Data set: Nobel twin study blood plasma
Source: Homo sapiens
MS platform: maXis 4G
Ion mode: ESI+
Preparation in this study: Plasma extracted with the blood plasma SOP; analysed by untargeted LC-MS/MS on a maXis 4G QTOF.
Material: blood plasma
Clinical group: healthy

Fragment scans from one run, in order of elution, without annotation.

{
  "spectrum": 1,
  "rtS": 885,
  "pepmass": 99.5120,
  "moz": [78.9988, 83.9967, 88.0040, 89.0016, 97.0091, 98.0069],
  "abundance": [14, 4, 62, 11, 100, 20]
}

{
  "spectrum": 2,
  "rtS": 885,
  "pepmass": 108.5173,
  "moz": [75.9447, 77.0220, 77.9995, 78.9982, 85.0073, 87.0034, 88.0034, 89.0008, 93.0026, 95.0095, 96.0105, 97.0095, 98.0133, 106.0147],
  "abundance": [14, 9, 30, 27, 8, 82, 54, 12, 10, 7, 77, 37, 100, 39]
}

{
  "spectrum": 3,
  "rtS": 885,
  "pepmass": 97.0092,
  "moz": [86.9993, 88.0056, 93.0034, 97.0088],
  "abundance": [8, 100, 13, 43]
}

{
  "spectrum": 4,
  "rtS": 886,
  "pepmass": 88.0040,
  "moz": [74.9970, 85.0252, 86.0052, 88.0045],
  "abundance": [96, 21, 30, 100]
}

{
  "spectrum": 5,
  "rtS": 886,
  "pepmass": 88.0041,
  "moz": [77.9992, 82.9951, 85.0236, 86.0061, 88.0038],
  "abundance": [64, 100, 64, 61, 41]
}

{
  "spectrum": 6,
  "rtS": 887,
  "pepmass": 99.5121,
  "moz": [77.9983, 78.9993, 79.0199, 79.9957, 87.0030, 88.0041, 89.0020, 93.0033, 96.0093, 97.0091, 97.0309, 98.0063],
  "abundance": [4, 4, 5, 6, 28, 64, 12, 6, 32, 100, 6, 19]
}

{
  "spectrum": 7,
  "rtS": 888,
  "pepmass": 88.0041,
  "moz": [76.0168, 77.9978, 85.0220, 86.0071, 88.0022],
  "abundance": [23, 100, 15, 43, 26]
}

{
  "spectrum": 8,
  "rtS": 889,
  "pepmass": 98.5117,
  "moz": [77.9988, 87.0038, 88.0035, 96.0089, 97.0091],
  "abundance": [18, 100, 12, 64, 14]
}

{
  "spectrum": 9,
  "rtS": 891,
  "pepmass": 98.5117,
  "moz": [77.9983, 82.9965, 87.0038, 88.0046, 96.0092, 97.0092],
  "abundance": [12, 4, 100, 5, 82, 8]
}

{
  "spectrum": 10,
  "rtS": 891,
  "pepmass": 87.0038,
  "moz": [77.9980, 78.9985, 85.0239, 87.0046],
  "abundance": [78, 57, 100, 67]
}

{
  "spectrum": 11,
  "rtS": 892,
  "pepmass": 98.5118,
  "moz": [77.9982, 86.0057, 87.0038, 88.0048, 96.0092, 97.0090],
  "abundance": [15, 4, 100, 4, 67, 8]
}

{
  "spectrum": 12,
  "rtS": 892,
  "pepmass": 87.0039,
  "moz": [75.0105, 77.0019, 77.9964, 79.0176, 79.9412, 87.0039],
  "abundance": [13, 21, 13, 11, 12, 100]
}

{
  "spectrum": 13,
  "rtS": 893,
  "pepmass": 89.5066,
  "moz": [77.9983, 82.9958, 87.0039],
  "abundance": [14, 3, 100]
}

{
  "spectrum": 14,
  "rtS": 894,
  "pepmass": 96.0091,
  "moz": [77.0008, 77.9404, 81.0331, 86.0062, 87.0039, 88.0081, 88.9492, 90.9501, 94.0129, 96.0099],
  "abundance": [74, 12, 10, 100, 26, 16, 7, 5, 10, 62]
}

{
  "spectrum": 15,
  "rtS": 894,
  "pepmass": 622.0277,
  "moz": [208.9664, 229.9225, 243.9451, 247.9323, 248.9107, 254.9323, 267.9443, 309.9477, 351.9609, 393.9704, 477.9953, 540.0109, 558.0103, 622.0300],
  "abundance": [3, 3, 3, 4, 3, 3, 3, 3, 4, 4, 3, 11, 4, 100]
}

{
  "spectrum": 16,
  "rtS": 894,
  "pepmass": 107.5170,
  "moz": [77.0007, 78.0032, 82.9955, 85.0217, 86.0060, 87.0039, 88.9177, 88.9327, 90.9027, 95.0111, 96.0082, 98.0049, 104.0167, 105.0387],
  "abundance": [13, 4, 6, 4, 100, 31, 5, 25, 4, 66, 38, 4, 13, 8]
}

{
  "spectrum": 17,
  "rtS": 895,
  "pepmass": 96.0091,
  "moz": [77.9456, 77.9996, 83.9945, 85.0047, 86.0060, 87.0043, 88.0066, 92.9983],
  "abundance": [7, 7, 11, 12, 100, 75, 7, 13]
}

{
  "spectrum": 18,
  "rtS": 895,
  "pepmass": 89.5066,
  "moz": [77.9986, 82.9960, 86.0071, 87.0039],
  "abundance": [13, 4, 4, 100]
}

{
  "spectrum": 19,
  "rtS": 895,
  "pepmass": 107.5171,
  "moz": [77.0012, 78.0006, 78.9997, 84.0163, 86.0054, 87.0036, 87.0712, 88.9326, 89.9390, 95.0117, 96.0083, 96.0244, 98.0108, 104.0175],
  "abundance": [35, 17, 6, 5, 100, 78, 5, 32, 6, 80, 30, 6, 5, 10]
}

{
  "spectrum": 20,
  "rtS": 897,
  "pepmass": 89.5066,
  "moz": [77.9988, 82.9970, 87.0038],
  "abundance": [16, 4, 100]
}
